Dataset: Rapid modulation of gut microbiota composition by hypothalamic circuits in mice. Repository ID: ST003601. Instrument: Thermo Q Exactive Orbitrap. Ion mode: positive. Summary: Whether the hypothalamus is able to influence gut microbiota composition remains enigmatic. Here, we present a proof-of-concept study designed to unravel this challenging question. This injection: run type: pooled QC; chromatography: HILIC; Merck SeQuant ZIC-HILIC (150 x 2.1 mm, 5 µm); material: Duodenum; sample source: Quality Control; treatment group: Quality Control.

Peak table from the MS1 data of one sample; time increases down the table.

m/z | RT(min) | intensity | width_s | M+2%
60.081 | 28.92 | 3.6e5 | 51 | -
83.041 | 28.92 | 2.2e5 | 19 | -
169.080 | 28.92 | 3.7e4 | 80 | -
759.571 | 29.08 | 5.1e4 | 96 | -
60.045 | 29.13 | 7.7e5 | 67 | -
780.551 | 29.13 | 4.3e4 | 58 | -
79.990 | 29.19 | 4.0e5 | 19 | -
84.044 | 29.19 | 1.3e5 | 23 | -
369.351 | 29.19 | 7.6e4 | 35 | -
102.091 | 29.24 | 1.2e6 | 93 | -
107.967 | 29.24 | 7.0e5 | 16 | -
85.084 | 29.24 | 2.3e5 | 74 | -
83.069 | 29.24 | 8.0e4 | 48 | -
127.050 | 29.24 | 6.0e4 | 112 | -
167.056 | 29.24 | 5.6e4 | 112 | -
83.073 | 29.24 | 3.6e4 | 77 | -
348.289 | 29.24 | 3.5e4 | 308 | -
105.042 | 29.30 | 1.4e6 | 32 | -
84.057 | 29.30 | 1.1e6 | 125 | -
72.081 | 29.30 | 7.6e5 | 16 | -
108.068 | 29.30 | 6.0e5 | 29 | -
184.933 | 29.30 | 1.8e5 | 160 | -
101.071 | 29.30 | 9.9e4 | 99 | -
280.263 | 29.30 | 6.9e4 | 54 | -
786.599 | 29.30 | 6.8e4 | 71 | -
256.263 | 29.30 | 6.6e4 | 86 | -
198.907 | 29.30 | 5.6e4 | 176 | -
331.283 | 29.30 | 3.6e4 | 115 | -
198.087 | 29.30 | 3.6e4 | 183 | -
186.087 | 29.30 | 3.5e4 | 35 | -
116.071 | 29.35 | 1.6e6 | 29 | -
60.081 | 29.35 | 3.6e5 | 35 | -
114.070 | 29.35 | 8.0e4 | 138 | -
220.977 | 29.35 | 4.7e4 | 125 | -
144.982 | 29.40 | 1.8e6 | 144 | -
74.096 | 29.40 | 8.8e5 | 154 | -
82.048 | 29.40 | 7.7e5 | 39 | -
130.159 | 29.40 | 6.8e5 | 39 | -
88.076 | 29.40 | 5.0e5 | 39 | -
227.956 | 29.40 | 6.5e4 | 176 | -
113.034 | 29.40 | 6.2e4 | 67 | -
355.283 | 29.40 | 5.7e4 | 54 | -
81.026 | 29.40 | 4.5e4 | 42 | -
284.294 | 29.40 | 4.0e4 | 80 | -
83.081 | 29.46 | 3.3e5 | 16 | -
83.040 | 29.62 | 2.8e5 | 22 | -
108.068 | 29.83 | 6.1e5 | 19 | -
114.063 | 29.83 | 7.1e4 | 23 | -
146.980 | 29.88 | 7.9e5 | 578 | -
72.081 | 29.88 | 7.6e5 | 42 | -
79.990 | 29.88 | 3.8e5 | 26 | -
67.042 | 29.88 | 3.1e5 | 152 | -
116.071 | 30.15 | 1.7e6 | 35 | -
105.042 | 30.15 | 1.1e6 | 19 | -
79.990 | 30.15 | 4.0e5 | 26 | -
108.068 | 30.21 | 6.2e5 | 58 | -
88.076 | 30.21 | 5.6e5 | 58 | -
76.039 | 30.21 | 4.7e5 | 35 | -
62.060 | 30.21 | 3.1e5 | 110 | -
146.980 | 30.26 | 7.8e5 | 19 | -
114.062 | 30.26 | 8.4e4 | 109 | -
116.071 | 30.31 | 1.7e6 | 26 | -
130.159 | 30.31 | 7.6e5 | 45 | -
104.107 | 30.37 | 1.0e6 | 13 | -
82.048 | 30.37 | 7.1e5 | 19 | -
82.048 | 30.58 | 7.5e5 | 19 | -
74.060 | 30.58 | 2.9e5 | 23 | -
114.062 | 30.58 | 7.2e4 | 133 | -
114.072 | 30.58 | 5.9e4 | 39 | -
76.039 | 30.74 | 4.4e5 | 23 | -
83.055 | 30.74 | 7.6e4 | 39 | -
116.071 | 30.80 | 1.7e6 | 23 | -
82.048 | 30.80 | 7.2e5 | 23 | -
83.058 | 30.80 | 4.3e5 | 61 | -
60.081 | 30.80 | 4.0e5 | 16 | -
165.077 | 30.91 | 1.1e6 | 231 | -
82.053 | 30.91 | 8.1e4 | 19 | -
90.094 | 30.91 | 3.6e4 | 39 | -
130.159 | 30.96 | 8.5e5 | 26 | -
72.081 | 30.96 | 8.1e5 | 65 | -
79.990 | 30.96 | 4.6e5 | 90 | -
95.063 | 30.96 | 5.9e4 | 97 | -
81.064 | 31.07 | 4.6e4 | 181 | -
82.053 | 31.12 | 8.3e4 | 13 | -
84.081 | 31.17 | 1.4e6 | 58 | -
165.077 | 31.17 | 1.0e6 | 32 | -
72.081 | 31.17 | 8.8e5 | 23 | -
76.039 | 31.17 | 4.3e5 | 45 | -
96.064 | 31.17 | 4.3e5 | 103 | -
83.080 | 31.17 | 1.8e5 | 71 | -
108.068 | 31.23 | 6.4e5 | 26 | -
94.053 | 31.23 | 4.7e5 | 61 | -
60.081 | 31.23 | 3.8e5 | 23 | -
82.053 | 31.28 | 7.2e4 | 13 | -
83.080 | 31.34 | 9.3e4 | 16 | -
114.070 | 31.34 | 6.3e4 | 16 | -
105.042 | 31.39 | 7.5e5 | 29 | -
88.076 | 31.55 | 5.8e5 | 65 | -
108.068 | 31.55 | 5.6e5 | 19 | -
61.040 | 31.55 | 2.9e5 | 13 | -
82.053 | 31.60 | 8.7e4 | 39 | -
116.071 | 31.82 | 1.7e6 | 58 | -
72.081 | 31.82 | 8.6e5 | 29 | -
94.053 | 31.88 | 4.4e5 | 23 | -
81.026 | 31.98 | 4.9e4 | 65 | -
108.068 | 32.04 | 5.7e5 | 33 | -
94.053 | 32.04 | 4.5e5 | 29 | -
60.081 | 32.04 | 3.6e5 | 13 | -
79.990 | 32.09 | 4.2e5 | 16 | -
146.980 | 32.20 | 1.2e6 | 116 | -
82.048 | 32.25 | 7.3e5 | 19 | -
76.039 | 32.25 | 4.6e5 | 45 | -
137.082 | 32.25 | 4.0e4 | 39 | -
165.112 | 32.25 | 3.7e4 | 36 | -
116.071 | 32.31 | 1.9e6 | 23 | -
88.076 | 32.31 | 8.3e5 | 32 | -
60.081 | 32.31 | 3.7e5 | 13 | -
105.042 | 32.36 | 9.4e5 | 36 | -
130.159 | 32.42 | 1.6e6 | 65 | -
96.064 | 32.42 | 4.3e5 | 55 | -
83.080 | 32.42 | 1.4e5 | 36 | -
108.068 | 32.47 | 6.3e5 | 39 | -
79.990 | 32.47 | 4.6e5 | 26 | -
766.535 | 32.58 | 3.4e4 | 78 | -
165.077 | 32.68 | 1.4e6 | 81 | -
88.076 | 32.68 | 5.9e5 | 16 | -
83.040 | 32.68 | 1.8e5 | 16 | -
84.044 | 32.68 | 1.1e5 | 13 | -
72.081 | 32.74 | 1.1e6 | 58 | -
